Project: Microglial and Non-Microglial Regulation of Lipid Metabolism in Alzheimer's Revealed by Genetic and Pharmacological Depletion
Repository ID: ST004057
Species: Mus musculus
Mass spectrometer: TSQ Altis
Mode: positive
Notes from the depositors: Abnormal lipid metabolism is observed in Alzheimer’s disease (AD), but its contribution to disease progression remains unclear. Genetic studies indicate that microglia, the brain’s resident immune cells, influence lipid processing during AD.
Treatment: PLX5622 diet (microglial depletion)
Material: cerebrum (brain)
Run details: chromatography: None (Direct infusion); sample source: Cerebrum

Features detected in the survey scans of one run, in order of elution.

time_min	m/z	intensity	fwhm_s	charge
0.60	684.9	2.0e5	9	-
0.60	635.2	1.8e5	22	-
0.60	950.1	1.6e5	17	-
0.61	994.9	1.8e5	12	-
0.63	965.5	2.1e5	8	-
0.63	677.9	2.0e5	10	-
0.63	863.1	1.9e5	5	-
0.63	665.2	1.4e5	5	-
0.64	604.4	2.5e5	59	-
0.64	644.9	2.5e5	10	-
0.64	883.7	2.3e5	19	-
0.64	859.8	2.3e5	10	-
0.64	873.0	1.8e5	9	-
0.64	662.0	9.0e4	6	-
0.65	865.9	2.4e5	11	-
0.65	885.0	2.3e5	9	-
0.65	951.6	2.3e5	45	-
0.65	923.4	2.2e5	22	-
0.65	992.1	2.1e5	35	-
0.65	978.3	2.0e5	42	-
0.65	611.5	2.0e5	13	-
0.65	974.9	2.0e5	23	-
0.65	664.3	1.6e5	16	-
0.67	913.7	4.8e5	9	-
0.67	931.2	2.2e5	17	-
0.67	891.4	2.2e5	23	-
0.67	902.8	2.2e5	16	-
0.68	826.7	4.2e5	32	-
0.68	987.5	2.3e5	7	-
0.68	962.8	2.2e5	15	-
0.68	929.2	2.1e5	13	-
0.68	918.8	2.0e5	7	-
0.69	611.0	1.3e5	8	-
0.69	608.0	1.1e5	29	-
0.71	689.7	2.7e5	16	-
0.71	963.5	2.3e5	47	1
0.71	933.8	2.3e5	31	-
0.71	981.7	2.3e5	20	-
0.71	932.6	2.1e5	41	-
0.71	948.7	2.1e5	41	-
0.71	658.1	1.9e5	17	-
0.72	688.4	3.2e5	43	-
0.72	912.9	2.7e5	11	-
0.72	937.9	2.5e5	30	-
0.72	605.0	2.3e5	6	-
0.72	976.7	2.3e5	34	-
0.72	946.6	2.0e5	10	-
0.72	889.2	1.9e5	7	-
0.73	897.7	3.3e5	14	-
0.73	876.7	2.6e5	9	-
0.73	957.8	2.4e5	11	-
0.73	908.1	2.3e5	26	-
0.73	667.1	2.0e5	8	-
0.73	626.9	1.7e5	15	-
0.75	970.4	2.6e5	20	-
0.75	930.6	2.5e5	14	-
0.75	921.6	2.4e5	19	-
0.75	935.7	2.3e5	38	-
0.75	950.6	1.9e5	23	-
0.75	959.7	1.9e5	25	-
0.76	624.2	2.7e5	10	-
0.76	853.1	2.5e5	5	-
0.76	943.2	2.4e5	25	1
0.76	937.0	2.4e5	20	-
0.76	909.7	2.4e5	30	-
0.76	954.9	2.1e5	24	-
0.76	965.0	1.9e5	10	-
0.76	648.9	1.5e5	10	-
0.76	671.0	1.2e5	4	-
0.78	687.2	3.1e5	6	-
0.78	966.4	2.2e5	16	-
0.78	993.1	2.1e5	35	-
0.78	957.3	2.0e5	30	-
0.78	973.1	1.8e5	24	-
0.79	745.2	3.7e5	4	-
0.79	875.7	2.7e5	24	-
0.79	911.7	2.6e5	47	-
0.79	713.7	2.5e5	19	-
0.79	986.0	2.1e5	5	-
0.79	944.5	2.0e5	13	-
0.80	997.1	3.1e5	7	-
0.80	878.6	2.8e5	26	-
0.80	893.6	2.8e5	51	-
0.80	926.3	2.6e5	32	-
0.80	867.3	2.4e5	8	-
0.80	911.1	2.2e5	22	-
0.80	982.1	2.1e5	14	-
0.80	945.3	2.1e5	17	-
0.80	919.1	2.0e5	13	-
0.80	644.8	2.0e5	6	-
0.80	904.0	1.9e5	6	-
0.80	640.4	1.7e5	9	-
0.80	664.7	1.6e5	15	-
0.80	621.9	1.6e5	4	-
0.82	717.2	2.9e5	14	-
0.82	912.1	2.7e5	7	-
0.82	949.3	2.4e5	20	-
0.82	970.7	2.4e5	15	-
0.82	947.0	2.3e5	11	-
0.82	615.7	2.2e5	17	-
0.82	975.5	2.2e5	34	-
0.82	894.1	2.1e5	23	-
0.82	943.6	1.6e5	3	-
0.83	730.3	6.7e5	6	-
0.83	633.2	2.8e5	6	-
0.83	865.7	2.7e5	18	-
0.83	894.6	2.6e5	45	-
0.83	985.4	2.4e5	11	-
0.83	890.7	2.4e5	43	-
0.83	998.6	2.3e5	52	-
0.83	939.2	2.2e5	14	-
0.83	961.1	2.1e5	25	-
0.83	678.6	2.0e5	3	-
0.83	952.8	2.0e5	3	-
0.83	628.8	1.9e5	22	-
0.83	931.0	1.9e5	7	-
0.83	614.9	1.8e5	13	-
0.83	668.1	1.8e5	5	-
0.83	886.2	1.8e5	10	-
0.83	990.2	1.3e5	6	-
0.84	896.9	2.8e5	10	-
0.84	627.2	2.0e5	7	-
0.84	656.2	1.9e5	6	-
0.84	981.2	1.8e5	14	-
0.84	660.6	1.7e5	16	-
0.84	666.1	1.5e5	22	-
0.84	606.2	1.3e5	10	-
0.86	950.1	2.4e5	20	-
0.86	904.8	2.4e5	28	-
0.86	958.7	2.2e5	67	-
0.86	652.0	1.7e5	9	-
0.86	908.3	1.7e5	14	-
0.86	922.1	1.6e5	10	-
0.87	750.8	6.1e5	6	-
0.87	745.6	3.7e5	18	-
0.87	704.2	3.3e5	5	-
0.87	977.0	2.5e5	19	-
0.87	985.6	2.4e5	21	-
0.87	924.8	2.0e5	25	-
0.87	667.1	1.8e5	6	-
0.88	751.7	6.7e5	18	-
0.88	718.4	3.6e5	31	-
0.88	888.7	2.9e5	18	-
0.88	945.0	2.3e5	28	-
0.88	917.6	2.2e5	64	-
0.88	983.7	2.2e5	17	-
0.88	926.2	2.1e5	21	-
0.88	968.9	2.1e5	22	-
0.88	955.7	2.1e5	20	-
0.88	634.5	2.0e5	24	-
0.88	967.5	2.0e5	20	-
0.90	632.6	2.5e5	8	-
0.90	626.0	1.5e5	9	-
0.91	828.2	3.6e5	9	-
0.91	826.3	3.2e5	9	-
0.91	880.6	3.2e5	16	-
0.91	647.1	2.7e5	16	-
0.91	654.9	1.8e5	7	-
0.92	897.5	3.2e5	10	-
0.92	986.4	2.5e5	27	-
0.92	641.9	2.5e5	8	-
0.92	882.2	2.2e5	23	-
0.92	983.1	2.1e5	33	1
0.92	973.2	2.1e5	18	-
0.92	944.1	1.8e5	5	-
0.92	614.2	1.5e5	15	-
0.94	827.2	3.1e5	5	-
0.94	718.7	2.9e5	12	-
0.94	981.2	2.6e5	30	-
0.94	871.1	2.2e5	6	-
0.94	990.9	2.2e5	39	-
0.94	618.5	2.0e5	18	-
0.94	937.9	1.9e5	3	-
0.94	910.2	1.3e5	6	-
0.94	637.7	1.1e5	6	-
0.95	691.2	4.2e5	6	-
0.95	829.8	3.7e5	7	-
0.95	625.4	2.7e5	19	-
0.95	874.3	2.6e5	37	-
0.95	869.1	2.3e5	22	-
0.95	946.0	2.1e5	22	-
0.95	934.7	2.1e5	14	-
0.95	920.0	2.0e5	27	-
0.95	605.0	1.8e5	9	-
0.95	904.1	1.8e5	6	-
0.95	664.3	1.6e5	7	-
0.96	677.3	3.1e5	55	-
0.96	878.8	2.5e5	11	-
0.96	941.5	2.4e5	48	-
0.96	962.4	2.0e5	47	-
0.96	609.0	9.7e4	10	-
0.98	728.0	2.9e5	21	-
0.98	886.1	2.6e5	14	-
0.98	892.2	2.2e5	26	-
0.98	940.1	2.2e5	18	-
0.98	905.7	2.1e5	8	-
0.99	872.8	2.5e5	7	-
0.99	952.5	2.2e5	12	-
0.99	891.1	2.0e5	5	-
0.99	714.2	1.7e5	5	-
